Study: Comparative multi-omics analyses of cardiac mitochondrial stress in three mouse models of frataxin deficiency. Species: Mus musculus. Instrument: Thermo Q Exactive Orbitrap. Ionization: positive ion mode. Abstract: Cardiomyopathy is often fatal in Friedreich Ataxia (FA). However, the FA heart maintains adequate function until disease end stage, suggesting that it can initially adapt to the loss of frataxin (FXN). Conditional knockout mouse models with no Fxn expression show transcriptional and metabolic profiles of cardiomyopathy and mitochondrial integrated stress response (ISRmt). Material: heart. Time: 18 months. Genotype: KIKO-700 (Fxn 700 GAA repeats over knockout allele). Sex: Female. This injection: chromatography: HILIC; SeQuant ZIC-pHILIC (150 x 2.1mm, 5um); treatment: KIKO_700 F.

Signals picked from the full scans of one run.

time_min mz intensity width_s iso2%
3.63 114.070 4.0e4 42 -
3.63 323.038 3.1e4 28 -
3.66 202.180 1.6e5 29 -
3.66 128.071 1.4e5 90 -
3.66 177.095 5.8e4 24 -
3.66 196.993 5.6e4 104 -
3.66 170.093 3.5e4 26 -
3.68 192.175 1.5e5 25 -
3.68 150.058 1.4e5 28 -
3.68 177.066 1.3e5 26 -
3.68 154.086 4.7e4 25 -
3.68 136.039 3.9e4 36 -
3.68 282.168 3.0e4 43 -
3.70 146.075 8.3e4 24 -
3.70 145.097 3.2e4 153 -
3.72 222.097 9.7e4 22 -
3.72 166.098 4.7e4 193 -
3.72 146.090 3.6e4 21 -
3.74 167.093 1.2e5 25 -
3.77 96.044 3.6e5 24 -
3.77 133.076 3.7e4 27 -
3.79 151.050 2.9e4 117 -
3.81 208.118 8.3e4 28 -
3.81 114.070 3.8e4 64 -
3.81 280.227 3.5e4 45 -
3.83 186.996 2.2e5 16 -
3.83 136.048 1.2e5 55 -
3.83 402.234 6.1e4 40 -
3.83 152.022 4.5e4 32 -
3.83 154.098 4.3e4 33 -
3.85 114.062 4.6e4 19 -
3.88 150.091 2.0e5 25 -
3.88 141.102 5.9e4 36 -
3.90 220.133 2.3e5 32 -
3.90 148.097 1.5e5 25 -
3.90 222.116 8.8e4 28 -
3.90 126.128 5.4e4 25 -
3.90 124.052 3.1e4 7 -
3.90 147.077 2.9e4 62 -
3.90 192.123 2.8e4 32 -
4.01 259.129 4.2e4 23 -
4.03 193.109 6.1e4 28 -
4.03 192.945 4.9e4 144 -
4.08 178.159 1.1e5 28 -
4.10 323.145 6.0e4 32 -
4.10 164.092 5.2e4 29 -
4.12 81.046 3.9e4 7 -
4.14 114.062 3.8e4 25 -
4.16 80.948 5.6e4 148 -
4.19 281.971 4.1e4 98 -
4.19 214.984 3.1e4 117 -
4.21 304.212 2.9e5 45 -
4.23 258.170 1.1e5 62 -
4.23 165.926 4.6e4 72 -
4.23 123.941 2.9e4 106 -
4.25 104.992 3.2e5 126 -
4.25 268.999 2.5e5 7 -
4.25 222.185 1.8e5 36 -
4.25 146.019 1.6e5 54 -
4.25 146.118 1.6e5 23 -
4.25 266.212 7.2e4 32 -
4.25 351.002 6.5e4 8 -
4.25 284.972 6.1e4 7 -
4.25 140.082 5.8e4 69 -
4.25 172.119 4.7e4 119 -
4.25 307.150 4.7e4 49 -
4.25 433.005 4.1e4 8 -
4.25 202.969 3.8e4 5 -
4.25 215.125 3.5e4 16 -
4.25 120.966 3.3e4 76 -
4.25 151.062 3.2e4 36 -
4.25 127.123 3.0e4 111 -
4.28 305.215 4.7e4 47 -
4.30 148.994 1.0e5 158 -
4.32 192.138 2.7e4 53 -
4.34 188.143 6.1e4 28 -
4.34 176.084 2.8e4 32 -
4.36 206.102 7.5e4 27 -
4.43 358.207 9.7e4 32 -
4.43 303.200 7.0e4 42 -
4.45 178.096 3.0e4 28 -
4.48 114.063 3.5e4 32 -
4.50 254.118 5.2e4 28 -
4.50 230.154 5.1e4 29 -
4.52 164.144 2.1e5 27 -
4.52 208.170 8.6e4 28 -
4.52 174.149 7.8e4 31 -
4.52 219.145 3.8e4 17 -
4.52 250.009 2.9e4 24 -
4.54 208.118 1.2e5 20 -
4.54 268.152 3.7e4 33 -
4.54 214.159 3.6e4 34 -
4.56 252.109 2.1e5 21 -
4.56 232.118 1.4e5 27 -
4.56 168.066 9.8e4 21 -
4.56 161.092 8.4e4 23 -
4.56 121.051 6.0e4 17 -
4.59 183.074 6.9e4 17 -
4.61 184.003 3.4e4 124 -
4.63 225.030 1.0e5 130 -
4.65 142.086 2.0e5 20 -
4.65 200.140 8.0e4 20 -
4.65 252.196 4.0e4 36 -
4.65 153.090 3.4e4 112 -
4.65 117.114 3.0e4 70 -
4.70 134.076 4.1e4 11 -
4.70 234.041 3.5e4 17 -
4.74 212.059 2.3e5 20 -
4.76 209.052 4.6e4 132 -
4.76 152.038 4.2e4 17 -
4.76 236.113 3.3e4 18 -
4.76 162.058 3.0e4 20 -
4.81 206.118 2.0e5 16 -
4.81 186.996 1.1e5 20 -
4.81 178.123 1.1e5 34 -
4.81 188.092 1.1e5 20 -
4.81 80.050 7.0e4 119 -
4.81 328.212 6.8e4 20 -
4.83 199.080 4.4e4 16 -
4.83 114.071 3.8e4 64 -
4.83 187.131 3.4e4 26 -
4.83 210.112 3.3e4 34 -
4.85 341.174 7.7e4 14 -
4.85 346.223 2.9e4 22 -
4.87 199.144 4.1e4 25 -
4.87 154.061 3.6e4 176 -
4.89 162.076 5.7e4 33 -
4.89 248.164 3.7e4 52 -
4.92 280.176 3.1e5 17 -
4.92 293.171 6.1e4 14 -
4.92 279.082 2.7e4 16 -
4.94 173.081 3.2e5 23 -
4.94 174.185 2.7e5 21 -
4.94 186.128 2.0e5 28 -
4.94 266.139 1.3e5 21 -
4.94 175.131 7.4e4 22 -
4.94 290.196 7.2e4 25 -
4.94 273.074 4.1e4 19 -
4.94 178.108 3.0e4 21 -
4.94 310.023 2.7e4 22 -
4.96 155.070 6.7e4 19 -
4.96 268.038 4.8e4 23 -
4.96 364.077 4.0e4 17 -
4.96 207.081 2.8e4 37 -
4.96 212.139 2.7e4 19 -
4.98 194.154 8.5e4 19 -
4.98 298.155 8.3e4 21 -
4.98 297.154 5.4e4 17 -
4.98 214.180 3.4e4 21 -
4.98 151.062 2.7e4 26 -
5.00 314.181 1.6e5 21 -
5.00 266.153 1.4e5 21 -
5.00 319.136 9.0e4 19 -
5.00 187.108 6.7e4 22 -
5.00 342.212 5.6e4 16 -
5.00 262.084 4.1e4 20 -
5.00 299.158 3.1e4 9 -
5.02 437.175 2.3e5 13 -
5.02 253.158 1.4e5 17 -
5.02 209.100 1.1e5 17 -
5.02 347.095 5.5e4 15 -
5.02 644.268 4.3e4 9 -
5.02 288.041 3.6e4 23 -
5.02 522.153 3.3e4 12 -
5.02 373.019 2.8e4 13 -
5.04 252.064 3.6e5 23 -
5.04 271.109 3.0e5 17 -
5.04 222.005 1.5e5 49 -
5.04 246.056 1.2e5 17 -
5.04 293.090 1.2e5 23 -
5.04 245.113 9.6e4 17 -
5.04 315.060 8.2e4 21 -
5.04 337.042 6.0e4 27 -
5.04 459.157 5.6e4 13 -
5.04 331.117 5.0e4 15 -
5.04 204.995 3.4e4 63 -
5.04 391.096 2.9e4 14 -
5.04 130.123 2.7e4 125 -
5.07 208.092 1.3e5 14 -
5.07 206.028 6.3e4 40 -
5.07 328.100 5.5e4 14 -
5.07 83.085 4.1e4 17 -
5.07 83.058 4.1e4 17 -
5.07 224.088 3.8e4 29 -
5.07 288.180 3.0e4 27 -
5.09 85.028 5.8e4 6 -
5.09 247.004 3.6e4 53 -
5.09 203.110 2.8e4 17 -
5.09 182.081 2.8e4 151 -
5.09 200.997 2.8e4 52 -
5.09 208.084 2.7e4 9 -
5.11 172.094 1.4e5 10 -
5.11 164.067 5.1e4 44 -
5.11 166.108 4.6e4 11 -
5.11 610.184 3.6e4 49 -
5.11 192.087 3.5e4 16 -
5.11 249.127 3.1e4 11 -
5.13 238.180 1.6e5 38 -
5.13 146.118 1.5e5 14 -
5.13 255.139 4.7e4 15 -
